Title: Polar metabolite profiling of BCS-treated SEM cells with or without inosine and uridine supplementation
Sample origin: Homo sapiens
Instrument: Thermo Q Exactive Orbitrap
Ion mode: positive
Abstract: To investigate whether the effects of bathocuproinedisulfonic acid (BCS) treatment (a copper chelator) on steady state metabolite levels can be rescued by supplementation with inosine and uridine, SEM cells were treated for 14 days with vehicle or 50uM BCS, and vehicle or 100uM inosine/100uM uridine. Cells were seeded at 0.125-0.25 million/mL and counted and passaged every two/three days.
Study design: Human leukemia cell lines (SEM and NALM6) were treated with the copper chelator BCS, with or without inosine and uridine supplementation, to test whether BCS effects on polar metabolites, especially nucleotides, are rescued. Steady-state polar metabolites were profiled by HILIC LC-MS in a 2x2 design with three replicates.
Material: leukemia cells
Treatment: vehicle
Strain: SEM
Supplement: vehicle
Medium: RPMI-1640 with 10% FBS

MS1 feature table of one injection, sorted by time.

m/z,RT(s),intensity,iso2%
291.082,600,3.9e5,-
271.044,600,3.7e5,-
386.092,600,3.5e5,-
273.037,600,3.4e5,-
287.039,600,2.6e5,-
171.005,600,2.1e5,-
446.022,600,2.0e5,-
228.050,600,1.8e5,-
297.021,600,1.4e5,-
396.094,600,1.3e5,-
424.108,600,1.3e5,-
414.104,600,1.1e5,-
332.061,600,1.1e5,-
400.108,600,9.6e4,-
111.008,600,9.3e4,-
488.125,600,9.0e4,-
106.086,600,8.0e4,-
377.070,600,7.5e4,-
393.102,601,8.3e5,-
249.060,601,5.1e5,-
167.034,601,2.4e5,-
469.000,601,1.8e5,-
411.113,601,1.7e5,-
173.044,601,1.6e5,-
169.013,601,1.3e5,-
171.029,601,1.2e5,-
139.039,601,1.2e5,-
211.024,601,1.1e5,-
229.034,601,1.1e5,-
156.065,601,1.1e5,-
137.023,601,9.6e4,-
169.049,601,9.2e4,-
458.022,602,2.1e5,-
155.034,602,1.9e5,-
462.978,602,1.3e5,-
183.029,602,1.3e5,-
215.055,602,9.4e4,-
307.076,602,8.1e4,-
426.991,602,7.1e4,-
400.305,602,6.9e4,-
304.066,603,9.3e5,-
321.092,603,8.5e5,-
365.082,603,7.2e5,-
239.066,603,6.8e5,-
277.103,603,5.2e5,-
257.077,603,4.9e5,-
303.082,603,4.4e5,-
426.068,603,3.9e5,-
368.082,603,3.4e5,-
444.079,603,3.2e5,-
366.066,603,2.9e5,-
201.039,603,2.8e5,-
243.050,603,2.5e5,-
286.055,603,2.0e5,-
476.033,603,1.9e5,-
334.076,603,1.6e5,-
97.027,603,1.5e5,-
155.045,603,1.1e5,-
157.013,603,1.1e5,-
558.110,603,1.0e5,-
436.108,603,9.8e4,-
127.050,603,9.4e4,-
283.175,603,8.5e4,-
189.196,603,7.0e4,-
396.113,603,6.7e4,-
219.050,604,6.3e5,-
589.044,604,4.0e5,-
213.039,604,2.6e5,-
438.095,604,1.5e5,-
291.032,604,1.1e5,-
300.092,604,9.7e4,-
209.044,604,9.4e4,-
197.045,604,9.4e4,-
175.148,604,9.4e4,-
195.029,604,8.5e4,-
344.227,604,7.7e4,-
200.040,606,2.1e5,-
567.062,606,1.9e5,-
225.039,606,1.7e5,-
265.055,606,1.4e5,-
381.102,606,1.2e5,-
295.211,606,8.8e4,-
189.051,606,8.7e4,-
226.044,606,7.9e4,-
124.039,606,7.7e4,-
363.091,607,5.9e5,-
158.154,607,5.1e5,-
335.058,607,3.9e5,-
330.102,607,2.8e5,-
97.028,607,2.6e5,-
184.008,607,2.0e5,-
257.029,607,1.0e5,-
912.003,607,9.6e4,-
790.621,607,8.5e4,-
295.065,608,3.2e5,-
242.175,608,7.3e4,-
172.116,608,7.1e4,-
422.035,609,9.4e5,-
345.081,609,1.5e5,-
628.950,609,8.3e4,-
213.123,609,7.8e4,-
191.019,610,2.3e5,-
314.146,610,8.6e4,-
760.975,610,8.2e4,-
142.123,610,8.2e4,-
420.084,610,7.2e4,-
237.196,610,6.8e4,-
388.253,610,6.3e4,-
337.171,611,4.0e5,-
507.964,611,1.6e5,-
81.998,611,1.5e5,-
241.067,611,1.1e5,-
147.029,611,1.1e5,-
300.107,611,1.1e5,-
127.039,611,1.0e5,-
525.030,611,1.0e5,-
172.141,611,9.7e4,-
810.598,611,8.6e4,-
752.512,611,7.4e4,-
143.045,611,6.8e4,-
286.076,613,2.3e5,-
165.051,613,2.1e5,-
346.057,613,1.3e5,-
560.924,613,1.2e5,-
439.020,613,1.0e5,-
124.024,613,1.0e5,-
212.084,613,8.9e4,-
244.045,613,8.2e4,-
234.061,613,7.2e4,-
228.090,613,6.6e4,-
627.948,614,3.1e5,-
759.974,614,2.6e5,-
231.050,614,1.6e5,-
333.093,614,1.1e5,-
87.055,614,7.9e4,-
262.063,614,7.5e4,-
137.059,614,7.0e4,-
681.481,614,6.7e4,-
348.070,615,6.9e5,-
546.999,615,2.2e5,-
399.104,615,1.8e5,-
589.009,615,1.8e5,-
212.106,615,8.8e4,-
155.045,615,7.6e4,-
570.456,615,7.4e4,-
124.039,615,7.3e4,-
574.000,615,7.1e4,-
102.128,616,7.0e5,-
364.067,616,4.5e5,-
551.953,616,1.7e5,-
218.046,616,1.5e5,-
369.100,616,7.4e4,-
268.103,616,7.1e4,-
404.060,617,1.9e5,-
381.093,617,1.1e5,-
371.315,617,9.0e4,-
397.076,617,8.1e4,-
601.951,617,7.2e4,-
398.073,618,2.6e5,-
386.049,618,1.4e5,-
292.066,618,9.2e4,-
725.041,618,9.1e4,-
328.109,618,6.4e4,-
214.091,619,6.0e5,-
303.047,619,2.2e5,-
280.066,619,2.0e5,-
363.072,619,1.3e5,-
236.057,619,1.3e5,-
567.969,619,9.6e4,-
429.039,619,9.3e4,-
293.050,619,9.2e4,-
156.102,619,6.5e4,-
243.026,621,2.0e5,-
166.086,621,8.6e4,-
160.097,621,6.4e4,-
239.066,622,7.5e5,-
303.082,622,5.7e5,-
257.076,622,5.2e5,-
319.076,622,5.0e5,-
232.081,622,4.9e5,-
275.087,622,4.9e5,-
288.071,622,3.4e5,-
328.087,622,3.1e5,-
312.114,622,1.0e5,-
706.013,622,9.3e4,-
203.066,622,8.4e4,-
156.065,622,8.3e4,-
168.065,622,8.1e4,-
129.102,622,6.3e4,-
116.034,623,2.6e5,-
131.045,623,1.2e5,-
128.143,623,9.0e4,-
172.116,623,8.2e4,-
188.128,623,7.7e4,-
215.006,623,7.1e4,-
88.039,624,4.3e5,-
74.024,624,1.7e5,-
384.083,624,1.5e5,-
708.487,624,8.6e4,-
95.060,624,6.0e4,-
